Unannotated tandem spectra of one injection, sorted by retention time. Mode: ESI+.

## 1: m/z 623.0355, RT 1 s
strong (>30%): 623.033 540.005 558.018
medium (5-30%): 477.989 475.993 393.970 455.987 413.976 541.010 415.972 331.953 351.961 478.989

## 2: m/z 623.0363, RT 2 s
strong (>30%): 623.031 540.006
medium (5-30%): 477.989 558.019 455.987 393.969 475.994 415.973 541.007 413.978 351.960 457.981 331.951

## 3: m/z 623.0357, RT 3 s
strong (>30%): 623.031 540.005 477.989
medium (5-30%): 558.016 393.971 475.993 455.989 415.971 413.974 541.010 331.953 351.959
weak (<5%): 457.983 478.985

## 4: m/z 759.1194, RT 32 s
strong (>30%): 622.028 121.064
medium (5-30%): 138.090 623.033
weak (<5%): 122.066 624.038

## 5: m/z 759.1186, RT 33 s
strong (>30%): 622.029 121.063
medium (5-30%): 138.090 623.030
weak (<5%): 122.066

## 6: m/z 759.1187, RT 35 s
strong (>30%): 622.028 121.063
medium (5-30%): 138.090 623.032
weak (<5%): 122.067 624.030

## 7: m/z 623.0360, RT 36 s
strong (>30%): 623.032 540.005
medium (5-30%): 477.987 558.017 475.994 393.970 455.986 413.976 415.973 541.009 331.952 351.961
weak (<5%): 559.019 478.986 395.968 353.954 457.987

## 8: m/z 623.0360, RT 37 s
strong (>30%): 623.032 540.005 477.989
medium (5-30%): 558.018 475.991 455.988 393.969 415.971 541.007 413.976 331.952 351.960 289.939
weak (<5%): 457.981 478.986 559.023

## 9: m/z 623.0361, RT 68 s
strong (>30%): 623.033 540.006
medium (5-30%): 477.989 558.014 475.992 393.970 413.975 455.987 415.972 541.012 331.956 351.959
weak (<5%): 395.963 353.954 457.985

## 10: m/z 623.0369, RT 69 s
strong (>30%): 623.032 540.006
medium (5-30%): 477.990 558.016 455.988 475.992 393.970 413.975 415.974 331.952 541.008
weak (<5%): 351.959 289.943 353.955 290.927 457.983

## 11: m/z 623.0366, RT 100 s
strong (>30%): 623.033 540.006 477.989 558.016
medium (5-30%): 393.971 455.989 413.976 475.994 415.972 541.009 331.953 351.958
weak (<5%): 457.986 269.939

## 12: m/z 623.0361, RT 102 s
strong (>30%): 623.032 540.005 477.987
medium (5-30%): 558.018 475.993 455.987 393.973 415.972 413.977 331.953 541.010 333.949
weak (<5%): 289.943 395.967 351.961 457.988 353.952

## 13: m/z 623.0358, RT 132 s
strong (>30%): 623.031 540.005
medium (5-30%): 558.016 477.988 393.971 475.993 455.986 541.007 415.974 331.955 413.975 351.960

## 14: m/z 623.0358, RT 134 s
strong (>30%): 623.032 540.006
medium (5-30%): 477.989 558.015 475.993 393.969 455.985 415.972 413.977 541.010 331.951 457.983
weak (<5%): 351.955

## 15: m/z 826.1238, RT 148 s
strong (>30%): 622.029
medium (5-30%): 188.069 623.030 205.095
weak (<5%): 206.100 521.185 644.009 624.032

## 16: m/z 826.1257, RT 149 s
strong (>30%): 622.026
medium (5-30%): 188.069 205.096 623.034

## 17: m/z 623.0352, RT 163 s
strong (>30%): 623.032 540.006 558.016
medium (5-30%): 477.987 475.992 455.988 393.970 413.976 541.007 415.972 331.953 289.943 457.982
weak (<5%): 559.024 353.952 373.965

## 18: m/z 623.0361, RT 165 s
strong (>30%): 623.032 540.005 477.987
medium (5-30%): 558.015 455.986 393.970 475.995 541.007 415.973 413.976 331.951 351.962
weak (<5%): 125.990 289.945 559.018

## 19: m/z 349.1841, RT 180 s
strong (>30%): 349.183
medium (5-30%): 142.083 72.081 143.089 187.110 188.111
weak (<5%): 84.081

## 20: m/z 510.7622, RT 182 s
strong (>30%): 230.112
medium (5-30%): 482.198 70.064 231.119 213.082 110.071 238.126 239.128

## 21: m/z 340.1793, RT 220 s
strong (>30%): 340.178 227.101 136.041

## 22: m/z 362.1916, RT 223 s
strong (>30%): 362.190
medium (5-30%): 89.057 120.079 359.682

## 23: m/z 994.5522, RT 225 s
strong (>30%): 768.378 994.545 769.384
medium (5-30%): 770.397 671.326
weak (<5%): 574.270 672.337 366.169 199.053

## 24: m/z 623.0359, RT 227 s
strong (>30%): 623.031 540.006 477.988
medium (5-30%): 558.015 475.994 455.984 415.972 393.969 413.976 541.009 331.952 457.980 351.957 395.966
weak (<5%): 125.989 269.934

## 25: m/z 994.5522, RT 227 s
strong (>30%): 768.380 994.543
medium (5-30%): 769.381 770.382 671.309
weak (<5%): 771.382

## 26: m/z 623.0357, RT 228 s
strong (>30%): 623.031 540.006
medium (5-30%): 477.989 558.016 455.989 475.992 393.969 541.009 413.974 415.973 351.958 457.981 331.953
weak (<5%): 353.954 478.988

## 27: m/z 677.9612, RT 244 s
strong (>30%): 302.150
medium (5-30%): 303.155 70.065 304.153 159.092 389.178 357.209 188.072
weak (<5%): 129.099 205.102 594.929 84.082 405.133 284.143 238.133 671.955 375.204

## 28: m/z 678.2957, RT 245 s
strong (>30%): 302.149 303.153
medium (5-30%): 70.064 188.068 664.300 205.097 357.209 672.624
weak (<5%): 304.155 84.079 663.801 159.092 389.182 622.048 240.131 664.779 590.754 609.946 284.134 590.284 672.958 186.058 258.142 185.092 358.213 405.124

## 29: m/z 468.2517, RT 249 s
strong (>30%): 344.172 285.158
medium (5-30%): 345.179 343.163 271.143 301.151 286.159 347.164 168.074 120.078 283.146 201.041 175.033 156.077
weak (<5%): 201.133 160.093

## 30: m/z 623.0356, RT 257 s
strong (>30%): 623.032 540.006
medium (5-30%): 477.988 558.016 455.987 475.992 393.968 413.975 415.971 541.005 331.953 457.982 351.959 289.943
weak (<5%): 478.984 559.020 353.954

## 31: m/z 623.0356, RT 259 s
strong (>30%): 623.031 540.005 558.015 477.989
medium (5-30%): 475.992 393.970 415.971 413.979 455.985 331.953 541.006 289.943 478.984 351.958
weak (<5%): 353.956 457.983

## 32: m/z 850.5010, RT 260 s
strong (>30%): 850.504 616.705 588.952

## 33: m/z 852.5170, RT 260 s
strong (>30%): 852.511
weak (<5%): 850.488

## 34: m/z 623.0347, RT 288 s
strong (>30%): 623.030 540.006 477.990
medium (5-30%): 558.016 475.995 455.987 393.972 413.976 415.968 541.010 331.952 457.986 351.957
weak (<5%): 125.990 289.941

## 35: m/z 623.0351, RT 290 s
strong (>30%): 623.031 540.007 477.987 558.019
medium (5-30%): 455.988 393.972 475.993 541.012 413.980 415.975 331.952 351.958

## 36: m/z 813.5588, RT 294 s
strong (>30%): 389.270 371.258 407.278
medium (5-30%): 390.274 353.247 372.257 408.279 391.274 373.271 354.250 310.231 147.117 212.153 644.013 195.097
weak (<5%): 325.257 387.209

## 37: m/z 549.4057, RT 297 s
strong (>30%): 549.399
medium (5-30%): 175.118 531.392
weak (<5%): 273.164 511.208 347.016 465.191

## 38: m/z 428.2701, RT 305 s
strong (>30%): 355.262 373.271 353.248
medium (5-30%): 356.268 371.259 354.245 245.151 247.168 372.262 147.114 374.279 121.100 337.253 145.104 261.179 411.220 235.169 181.115 279.125 253.143 177.126 195.141 336.235 394.210

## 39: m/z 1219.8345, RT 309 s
strong (>30%): 813.551 814.556 389.268
medium (5-30%): 353.247 815.559 407.278 390.270 371.258 795.544
weak (<5%): 354.249 796.543 408.284 816.558 335.236

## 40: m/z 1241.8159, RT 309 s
strong (>30%): 835.535 836.538 429.261
medium (5-30%): 837.542 430.265 424.305
weak (<5%): 447.273 425.309 838.542 814.552

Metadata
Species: Homo sapiens
Instrument: maXis
Study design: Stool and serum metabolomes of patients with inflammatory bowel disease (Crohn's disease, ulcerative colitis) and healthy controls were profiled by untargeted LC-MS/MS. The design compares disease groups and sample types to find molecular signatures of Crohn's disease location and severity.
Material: feces
Clinical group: Crohn's disease
Title: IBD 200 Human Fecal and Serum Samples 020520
